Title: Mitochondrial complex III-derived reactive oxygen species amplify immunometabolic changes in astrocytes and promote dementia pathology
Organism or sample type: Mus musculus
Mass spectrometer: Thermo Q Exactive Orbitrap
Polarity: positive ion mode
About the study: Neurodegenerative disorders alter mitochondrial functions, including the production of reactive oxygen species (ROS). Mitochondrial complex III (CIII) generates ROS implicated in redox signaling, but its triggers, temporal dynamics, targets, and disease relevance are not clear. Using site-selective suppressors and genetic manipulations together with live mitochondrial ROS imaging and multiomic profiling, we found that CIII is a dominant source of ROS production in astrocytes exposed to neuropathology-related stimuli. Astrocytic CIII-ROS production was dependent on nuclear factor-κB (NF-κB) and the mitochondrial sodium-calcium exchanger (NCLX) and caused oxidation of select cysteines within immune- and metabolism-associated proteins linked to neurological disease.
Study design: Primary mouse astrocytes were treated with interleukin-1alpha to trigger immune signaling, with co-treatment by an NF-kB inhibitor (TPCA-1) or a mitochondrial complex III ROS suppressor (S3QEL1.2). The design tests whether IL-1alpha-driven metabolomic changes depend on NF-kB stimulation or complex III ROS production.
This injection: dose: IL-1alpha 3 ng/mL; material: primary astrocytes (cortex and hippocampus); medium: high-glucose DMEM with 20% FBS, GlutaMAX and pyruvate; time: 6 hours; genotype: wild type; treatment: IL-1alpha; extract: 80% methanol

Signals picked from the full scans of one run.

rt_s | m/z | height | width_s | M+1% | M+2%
652 | 558.601 | 2.3e5 | 9 | 38 | -
652 | 289.048 | 2.2e5 | 12 | - | -
652 | 901.149 | 2.0e5 | 8 | - | -
652 | 879.169 | 1.8e5 | 9 | 43 | -
652 | 294.040 | 1.7e5 | 9 | - | -
652 | 77.036 | 1.5e5 | 8 | - | -
652 | 413.102 | 1.4e5 | 9 | - | -
652 | 189.087 | 1.3e5 | 11 | - | -
652 | 148.096 | 1.1e5 | 27 | - | -
652 | 266.059 | 1.0e5 | 6 | - | -
652 | 142.948 | 9.2e4 | 19 | - | -
652 | 149.077 | 8.5e4 | 7 | - | -
652 | 265.069 | 8.4e4 | 9 | - | -
652 | 771.262 | 8.0e4 | 8 | - | -
652 | 136.075 | 7.5e4 | 9 | - | -
652 | 301.186 | 6.3e4 | 6 | - | -
652 | 793.619 | 6.3e4 | 6 | - | -
653 | 349.117 | 4.0e5 | 18 | 20 | -
653 | 418.192 | 2.8e5 | 9 | - | -
653 | 244.077 | 2.7e5 | 11 | - | -
653 | 106.043 | 1.6e5 | 8 | - | -
653 | 220.063 | 1.6e5 | 8 | - | -
653 | 119.058 | 1.3e5 | 12 | - | -
653 | 288.118 | 1.2e5 | 14 | - | -
653 | 273.107 | 1.1e5 | 9 | - | -
653 | 203.051 | 1.1e5 | 5 | - | -
653 | 99.055 | 1.0e5 | 21 | - | -
653 | 217.060 | 1.0e5 | 9 | - | -
653 | 312.177 | 9.9e4 | 9 | - | -
653 | 319.132 | 9.6e4 | 20 | - | -
653 | 90.091 | 7.7e4 | 20 | - | -
653 | 786.599 | 7.0e4 | 19 | - | -
654 | 195.003 | 4.1e5 | 9 | - | -
654 | 453.087 | 3.9e5 | 9 | 19 | -
654 | 190.107 | 3.6e5 | 17 | - | -
654 | 188.040 | 3.1e5 | 14 | - | -
654 | 365.056 | 2.2e5 | 9 | - | -
654 | 229.066 | 1.8e5 | 14 | - | -
654 | 173.021 | 1.5e5 | 13 | - | -
654 | 128.032 | 1.4e5 | 7 | - | -
654 | 263.073 | 1.4e5 | 9 | - | -
654 | 677.121 | 1.3e5 | 6 | - | -
654 | 646.173 | 1.2e5 | 6 | - | -
654 | 345.126 | 1.2e5 | 9 | - | -
654 | 111.074 | 9.6e4 | 13 | - | -
654 | 231.064 | 9.5e4 | 8 | - | -
654 | 168.076 | 9.5e4 | 14 | - | -
654 | 195.088 | 9.2e4 | 14 | - | -
654 | 276.000 | 8.8e4 | 8 | - | -
654 | 122.027 | 8.3e4 | 9 | - | -
654 | 176.092 | 7.8e4 | 9 | - | -
654 | 177.123 | 6.4e4 | 12 | - | -
656 | 218.149 | 3.2e5 | 11 | - | -
656 | 105.042 | 2.7e5 | 17 | - | -
656 | 261.144 | 2.3e5 | 13 | - | -
656 | 734.567 | 1.9e5 | 18 | - | -
656 | 306.061 | 1.8e5 | 11 | - | -
656 | 362.101 | 1.7e5 | 11 | - | -
656 | 475.083 | 1.6e5 | 12 | - | -
656 | 114.055 | 1.6e5 | 24 | - | -
656 | 244.092 | 1.4e5 | 9 | - | -
656 | 810.598 | 1.3e5 | 12 | 44 | -
656 | 205.022 | 1.1e5 | 6 | - | -
656 | 248.160 | 1.1e5 | 9 | - | -
656 | 76.042 | 1.0e5 | 7 | - | -
656 | 558.130 | 9.2e4 | 6 | - | -
656 | 813.682 | 9.2e4 | 14 | - | -
656 | 234.097 | 8.9e4 | 9 | - | -
656 | 492.080 | 8.9e4 | 7 | - | -
656 | 392.286 | 8.7e4 | 7 | - | -
656 | 210.072 | 8.3e4 | 9 | - | -
656 | 151.047 | 8.1e4 | 13 | - | -
656 | 167.081 | 7.5e4 | 32 | - | -
656 | 82.052 | 7.3e4 | 12 | - | -
656 | 94.052 | 6.5e4 | 14 | - | -
656 | 166.107 | 6.4e4 | 10 | - | -
656 | 295.113 | 6.4e4 | 7 | - | -
656 | 153.065 | 5.5e4 | 11 | - | -
656 | 206.102 | 3.8e4 | 18 | - | -
657 | 448.117 | 4.1e5 | 8 | - | -
657 | 175.119 | 3.8e5 | 15 | - | -
657 | 238.091 | 3.6e5 | 14 | - | -
657 | 381.078 | 3.1e5 | 11 | - | -
657 | 147.112 | 2.7e5 | 11 | - | -
657 | 146.165 | 2.3e5 | 19 | - | -
657 | 360.085 | 2.3e5 | 7 | - | -
657 | 184.027 | 2.1e5 | 7 | - | -
657 | 470.100 | 2.0e5 | 7 | - | -
657 | 568.184 | 1.5e5 | 13 | - | -
657 | 204.086 | 1.5e5 | 24 | - | -
657 | 150.058 | 1.2e5 | 17 | - | -
657 | 296.070 | 1.2e5 | 8 | - | -
657 | 276.166 | 1.1e5 | 8 | - | -
657 | 448.164 | 1.0e5 | 12 | - | -
657 | 133.097 | 1.0e5 | 8 | - | -
657 | 367.120 | 1.0e5 | 5 | - | -
657 | 241.154 | 8.7e4 | 12 | - | -
657 | 235.059 | 8.2e4 | 6 | - | -
657 | 185.053 | 8.1e4 | 11 | - | -
657 | 353.020 | 6.3e4 | 7 | - | -
657 | 145.097 | 5.5e4 | 11 | - | -
657 | 165.054 | 3.6e4 | 13 | - | -
658 | 347.084 | 4.1e5 | 11 | - | -
658 | 185.032 | 3.2e5 | 11 | - | -
658 | 252.107 | 3.2e5 | 15 | - | -
658 | 72.081 | 3.1e5 | 13 | - | -
658 | 255.043 | 2.8e5 | 12 | - | -
658 | 113.071 | 2.7e5 | 9 | - | -
658 | 170.092 | 2.5e5 | 20 | - | -
658 | 294.061 | 2.5e5 | 7 | - | -
658 | 284.171 | 1.8e5 | 9 | - | -
658 | 177.100 | 1.7e5 | 7 | - | -
658 | 378.115 | 1.6e5 | 13 | - | -
658 | 382.067 | 1.3e5 | 6 | - | -
658 | 156.085 | 1.1e5 | 9 | - | -
658 | 244.165 | 1.0e5 | 9 | - | -
658 | 272.171 | 1.0e5 | 13 | - | -
658 | 441.051 | 9.6e4 | 7 | - | -
658 | 340.101 | 9.6e4 | 7 | - | -
658 | 731.604 | 8.9e4 | 15 | - | -
658 | 165.113 | 8.4e4 | 24 | - | -
658 | 470.085 | 8.2e4 | 6 | - | -
658 | 158.092 | 7.5e4 | 7 | - | -
658 | 130.097 | 7.2e4 | 7 | - | -
658 | 389.177 | 6.3e4 | 8 | - | -
658 | 126.066 | 5.3e4 | 24 | - | -
658 | 213.093 | 4.7e4 | 13 | - | -
658 | 789.618 | 3.5e4 | 8 | - | -
659 | 234.076 | 4.1e5 | 12 | - | -
659 | 250.050 | 1.9e5 | 7 | - | -
659 | 160.060 | 1.9e5 | 12 | - | -
659 | 179.092 | 1.9e5 | 36 | - | -
659 | 385.128 | 1.7e5 | 11 | - | -
659 | 178.058 | 1.5e5 | 9 | - | -
659 | 158.165 | 1.1e5 | 13 | - | -
659 | 200.103 | 1.1e5 | 7 | - | -
659 | 123.079 | 1.0e5 | 5 | - | -
659 | 98.983 | 7.3e4 | 10 | - | -
660 | 199.144 | 3.7e5 | 12 | - | -
660 | 112.087 | 1.4e5 | 15 | - | -
660 | 290.084 | 1.1e5 | 5 | - | -
660 | 438.109 | 9.7e4 | 6 | - | -
660 | 703.573 | 9.3e4 | 9 | - | -
660 | 115.086 | 9.0e4 | 10 | - | -
660 | 88.076 | 8.5e4 | 17 | - | -
660 | 139.086 | 7.0e4 | 7 | - | -
660 | 127.086 | 6.3e4 | 24 | - | -
662 | 381.150 | 1.7e5 | 6 | - | -
662 | 416.127 | 1.7e5 | 6 | - | -
662 | 514.177 | 1.3e5 | 6 | - | -
662 | 270.148 | 1.0e5 | 7 | - | -
662 | 421.098 | 9.2e4 | 7 | - | -
662 | 284.032 | 9.1e4 | 6 | - | -
662 | 220.081 | 8.3e4 | 11 | - | -
662 | 166.069 | 6.1e4 | 8 | - | -
662 | 272.072 | 4.2e4 | 5 | - | -
663 | 425.044 | 1.4e5 | 14 | - | -
663 | 302.585 | 7.7e4 | 6 | - | -
663 | 153.050 | 7.3e4 | 17 | - | -
663 | 487.097 | 6.8e4 | 11 | - | -
663 | 164.066 | 6.1e4 | 15 | - | -
664 | 166.051 | 4.0e5 | 21 | - | -
664 | 352.111 | 3.0e5 | 8 | - | -
664 | 348.069 | 2.4e5 | 14 | - | -
664 | 359.168 | 2.2e5 | 8 | - | -
664 | 297.588 | 1.7e5 | 4 | - | -
664 | 494.150 | 1.6e5 | 7 | - | -
664 | 531.135 | 1.4e5 | 6 | - | -
664 | 339.142 | 1.3e5 | 8 | - | -
664 | 441.175 | 8.8e4 | 5 | - | -
664 | 142.035 | 3.9e4 | 8 | - | -
665 | 184.091 | 3.7e5 | 13 | - | -
665 | 98.983 | 3.3e5 | 18 | - | -
665 | 124.024 | 2.2e5 | 17 | - | -
665 | 307.104 | 2.2e5 | 5 | - | -
665 | 283.045 | 1.5e5 | 10 | - | -
665 | 187.080 | 1.5e5 | 15 | - | -
665 | 347.155 | 1.4e5 | 12 | - | -
665 | 389.615 | 1.2e5 | 5 | - | -
665 | 578.226 | 9.9e4 | 5 | - | -
665 | 407.095 | 4.6e4 | 5 | - | -
665 | 71.072 | 4.0e4 | 8 | - | -
665 | 480.646 | 3.9e4 | 6 | - | -
666 | 469.656 | 2.5e5 | 6 | 51 | -
666 | 215.570 | 2.4e5 | 7 | - | -
666 | 184.100 | 1.6e5 | 15 | - | -
666 | 184.046 | 1.4e5 | 8 | - | -
666 | 168.051 | 8.5e4 | 5 | - | -
666 | 325.579 | 7.2e4 | 7 | - | -
666 | 140.107 | 3.2e4 | 8 | - | -
667 | 166.026 | 3.8e5 | 18 | - | -
667 | 124.039 | 2.8e5 | 422 | - | -
667 | 696.199 | 2.6e5 | 9 | - | -
667 | 86.096 | 2.3e5 | 19 | - | -
667 | 91.783 | 2.1e5 | 11 | - | -
667 | 440.132 | 1.2e5 | 9 | - | -
667 | 335.579 | 1.1e5 | 7 | - | -
667 | 164.070 | 5.2e4 | 17 | - | -
667 | 718.177 | 5.2e4 | 6 | - | -
669 | 307.090 | 2.6e5 | 12 | - | -
669 | 531.665 | 1.2e5 | 7 | 33 | -
669 | 152.070 | 9.3e4 | 8 | - | -
670 | 176.139 | 1.9e5 | 24 | - | -
670 | 210.100 | 1.9e5 | 21 | - | -
670 | 197.164 | 1.5e5 | 411 | - | -
670 | 266.063 | 1.4e5 | 8 | - | -
670 | 542.655 | 1.3e5 | 9 | - | -
670 | 284.073 | 9.0e4 | 7 | - | -
670 | 301.151 | 8.9e4 | 7 | - | -
670 | 451.123 | 8.7e4 | 8 | - | -
670 | 153.065 | 3.7e4 | 9 | - | -
671 | 389.345 | 1.9e5 | 398 | - | -
671 | 140.010 | 1.8e5 | 18 | - | -
671 | 674.222 | 1.7e5 | 6 | - | -
671 | 697.196 | 1.3e5 | 12 | - | -
671 | 529.112 | 1.2e5 | 17 | - | -
671 | 162.021 | 9.0e4 | 6 | - | -
671 | 80.973 | 4.6e4 | 14 | - | -
672 | 183.061 | 3.0e5 | 85 | - | -
672 | 218.113 | 1.5e5 | 17 | - | -
672 | 199.180 | 7.5e4 | 9 | - | -
672 | 145.097 | 4.0e4 | 8 | - | -
673 | 194.117 | 2.8e5 | 409 | - | -
673 | 366.143 | 2.6e5 | 13 | - | -
673 | 86.096 | 2.0e5 | 17 | - | -
673 | 166.054 | 1.8e5 | 96 | - | -
673 | 128.107 | 8.9e4 | 9 | - | -
673 | 116.143 | 5.0e4 | 30 | - | -
675 | 798.239 | 3.0e5 | 11 | 38 | -
675 | 433.112 | 2.0e5 | 12 | - | -
675 | 371.086 | 1.1e5 | 12 | - | -
675 | 82.048 | 4.3e4 | 14 | - | -
676 | 76.021 | 2.1e5 | 14 | - | -
676 | 922.255 | 1.3e5 | 9 | - | -
676 | 390.081 | 1.2e5 | 11 | - | -
676 | 275.110 | 1.1e5 | 8 | - | -
676 | 813.681 | 1.1e5 | 11 | - | -
676 | 551.123 | 7.6e4 | 14 | - | -
677 | 307.083 | 3.4e5 | 12 | - | -
677 | 146.980 | 2.6e5 | 5 | - | -
677 | 77.021 | 2.5e5 | 14 | - | -
677 | 820.211 | 2.3e5 | 13 | 42 | -
677 | 326.107 | 1.9e5 | 12 | - | -
677 | 79.029 | 1.6e5 | 132 | - | -
677 | 76.020 | 9.2e4 | 12 | - | -
677 | 459.184 | 7.2e4 | 11 | - | -
677 | 181.162 | 6.2e4 | 8 | - | -
678 | 307.100 | 2.8e5 | 13 | - | -
678 | 372.318 | 2.5e5 | 494 | - | -
678 | 162.022 | 1.7e5 | 12 | - | -
678 | 291.064 | 1.4e5 | 13 | - | -
678 | 463.125 | 1.4e5 | 7 | - | -
678 | 386.112 | 1.0e5 | 12 | - | -
678 | 639.151 | 9.5e4 | 7 | - | -
678 | 944.228 | 8.0e4 | 9 | - | -
678 | 207.081 | 7.9e4 | 26 | - | -
678 | 392.287 | 6.1e4 | 12 | - | -
678 | 124.075 | 6.1e4 | 7 | - | -
678 | 137.082 | 3.7e4 | 8 | - | -
679 | 489.195 | 3.0e5 | 11 | 10 | -
679 | 308.114 | 2.4e5 | 11 | - | -
679 | 366.096 | 1.9e5 | 12 | - | -
679 | 639.141 | 1.2e5 | 9 | - | -
679 | 290.079 | 1.1e5 | 7 | - | -
679 | 120.081 | 6.9e4 | 9 | - | -
679 | 125.107 | 6.7e4 | 15 | - | -
679 | 514.125 | 6.3e4 | 13 | - | -
679 | 306.075 | 5.9e4 | 8 | - | -
681 | 519.178 | 2.6e5 | 17 | 27 | -
681 | 334.124 | 1.5e5 | 18 | - | -
681 | 186.034 | 1.1e5 | 71 | - | -
681 | 139.050 | 1.0e5 | 6 | - | -
681 | 432.173 | 8.0e4 | 9 | - | -
681 | 842.192 | 6.8e4 | 7 | - | -
681 | 178.109 | 3.4e4 | 37 | - | -
682 | 638.158 | 2.1e5 | 13 | - | -
682 | 177.087 | 1.5e5 | 13 | - | -
682 | 635.194 | 1.5e5 | 12 | - | -
682 | 175.082 | 1.3e5 | 12 | - | -
682 | 289.161 | 1.1e5 | 14 | - | -
682 | 659.136 | 1.1e5 | 11 | - | -
682 | 731.604 | 1.1e5 | 12 | - | -
682 | 450.157 | 1.0e5 | 15 | - | -
682 | 288.118 | 8.8e4 | 6 | - | -
682 | 405.197 | 8.1e4 | 6 | - | -
682 | 786.598 | 7.4e4 | 63 | - | -
682 | 401.150 | 7.2e4 | 6 | - | -
682 | 308.035 | 6.0e4 | 7 | - | -
682 | 265.111 | 5.9e4 | 66 | - | -
682 | 402.143 | 5.8e4 | 11 | - | -
682 | 233.149 | 5.4e4 | 12 | - | -
682 | 653.128 | 3.6e4 | 7 | - | -
682 | 99.074 | 3.5e4 | 8 | - | -
683 | 122.096 | 1.0e5 | 14 | - | -
683 | 146.081 | 9.5e4 | 49 | - | -
683 | 735.570 | 9.4e4 | 11 | - | -
683 | 353.095 | 8.9e4 | 13 | - | -
683 | 250.105 | 8.5e4 | 12 | - | -
683 | 142.032 | 8.4e4 | 8 | - | -
683 | 265.102 | 7.9e4 | 7 | - | -
683 | 148.042 | 7.9e4 | 6 | - | -
683 | 115.095 | 7.6e4 | 379 | - | -
684 | 335.063 | 2.8e5 | 15 | 21 | -
684 | 344.085 | 1.9e5 | 13 | - | -
684 | 556.191 | 1.7e5 | 11 | - | -
684 | 303.177 | 1.2e5 | 15 | - | -
684 | 232.081 | 8.8e4 | 13 | - | -
684 | 511.177 | 8.3e4 | 8 | - | -
684 | 186.052 | 3.5e4 | 8 | - | -
685 | 110.071 | 2.9e5 | 30 | - | -
685 | 148.049 | 2.7e5 | 9 | - | -
685 | 189.087 | 2.5e5 | 11 | - | -
685 | 340.027 | 1.6e5 | 21 | - | -
685 | 166.097 | 1.3e5 | 339 | - | -
685 | 499.095 | 1.2e5 | 9 | - | -
685 | 348.043 | 1.2e5 | 20 | - | -
685 | 323.180 | 1.0e5 | 13 | - | -
685 | 386.067 | 9.4e4 | 13 | - | -
685 | 324.085 | 7.5e4 | 14 | - | -
685 | 428.036 | 7.2e4 | 15 | - | -
685 | 180.086 | 6.6e4 | 52 | - | -
685 | 126.066 | 6.3e4 | 5 | - | -
685 | 169.133 | 4.7e4 | 15 | - | -
686 | 295.113 | 2.4e5 | 7 | - | -
686 | 595.157 | 2.3e5 | 13 | 26 | -
686 | 252.082 | 2.2e5 | 14 | - | -
686 | 130.054 | 1.8e5 | 12 | - | -
686 | 318.129 | 1.5e5 | 52 | - | -
686 | 226.037 | 1.3e5 | 12 | - | -
686 | 464.135 | 1.1e5 | 7 | - | -
686 | 418.129 | 1.0e5 | 4 | - | -
686 | 353.107 | 9.6e4 | 6 | - | -
686 | 284.032 | 7.3e4 | 20 | - | -
686 | 156.070 | 7.3e4 | 41 | - | -
686 | 475.151 | 7.3e4 | 8 | - | -
686 | 312.177 | 6.5e4 | 5 | - | -
686 | 120.090 | 6.3e4 | 14 | - | -
686 | 75.031 | 3.2e4 | 8 | - | -
688 | 202.180 | 3.7e5 | 415 | - | -
688 | 192.024 | 3.5e5 | 14 | - | -
688 | 131.034 | 3.0e5 | 12 | - | -
688 | 768.121 | 2.3e5 | 12 | - | -
688 | 124.024 | 1.9e5 | 65 | - | -
688 | 617.140 | 1.4e5 | 8 | 21 | -
688 | 810.598 | 1.1e5 | 23 | - | -
688 | 131.047 | 9.5e4 | 11 | - | -
688 | 129.066 | 8.6e4 | 9 | - | -
688 | 274.103 | 8.0e4 | 11 | - | -
688 | 80.049 | 6.9e4 | 12 | - | -
688 | 112.039 | 6.0e4 | 159 | - | -
688 | 814.686 | 3.7e4 | 24 | - | -
688 | 138.091 | 3.6e4 | 11 | - | -
689 | 339.064 | 2.9e5 | 9 | 10 | -
689 | 172.060 | 1.8e5 | 15 | - | -
689 | 347.050 | 1.2e5 | 21 | - | -
689 | 97.040 | 1.1e5 | 376 | - | -
689 | 387.093 | 1.0e5 | 8 | - | -
689 | 310.112 | 9.9e4 | 8 | - | -
689 | 414.160 | 9.3e4 | 14 | - | -
689 | 206.048 | 9.2e4 | 12 | - | -
689 | 359.147 | 8.6e4 | 9 | - | -
689 | 287.063 | 8.4e4 | 8 | - | -
689 | 211.056 | 7.3e4 | 17 | - | -
689 | 415.059 | 7.2e4 | 7 | - | -
689 | 541.159 | 6.3e4 | 8 | - | -
689 | 500.148 | 5.8e4 | 11 | - | -
689 | 454.155 | 5.8e4 | 9 | - | -
689 | 215.157 | 3.6e4 | 9 | - | -
690 | 304.099 | 2.7e5 | 11 | - | -
690 | 352.054 | 2.5e5 | 23 | - | -
690 | 290.170 | 2.4e5 | 11 | - | -
690 | 275.171 | 2.1e5 | 14 | - | -
690 | 230.050 | 1.9e5 | 15 | - | -
690 | 270.063 | 1.5e5 | 11 | - | -
690 | 274.212 | 1.5e5 | 20 | - | -
690 | 320.074 | 6.9e4 | 5 | - | -
690 | 206.102 | 5.7e4 | 9 | - | -
690 | 258.662 | 5.6e4 | 7 | - | -
690 | 370.003 | 3.5e4 | 7 | - | -
690 | 228.232 | 3.3e4 | 6 | - | -
691 | 436.142 | 2.8e5 | 11 | - | -
691 | 170.042 | 2.3e5 | 12 | - | -
691 | 261.155 | 2.1e5 | 12 | - | -
691 | 365.103 | 1.9e5 | 13 | - | -
691 | 162.087 | 1.7e5 | 13 | - | -
691 | 493.123 | 1.3e5 | 9 | - | -
691 | 157.074 | 1.2e5 | 48 | - | -
691 | 234.144 | 1.1e5 | 25 | - | -
691 | 457.096 | 9.3e4 | 6 | - | -
691 | 732.551 | 7.9e4 | 16 | - | -
691 | 730.235 | 7.0e4 | 13 | - | -
691 | 639.121 | 6.6e4 | 11 | - | -
691 | 296.106 | 6.4e4 | 18 | - | -
691 | 259.190 | 5.9e4 | 13 | - | -
691 | 168.051 | 5.0e4 | 30 | - | -
691 | 318.177 | 3.1e4 | 16 | - | -
692 | 285.119 | 2.4e5 | 14 | - | -
692 | 491.129 | 2.3e5 | 12 | - | -
692 | 332.038 | 1.6e5 | 13 | - | -
692 | 788.613 | 1.2e5 | 29 | 44 | -
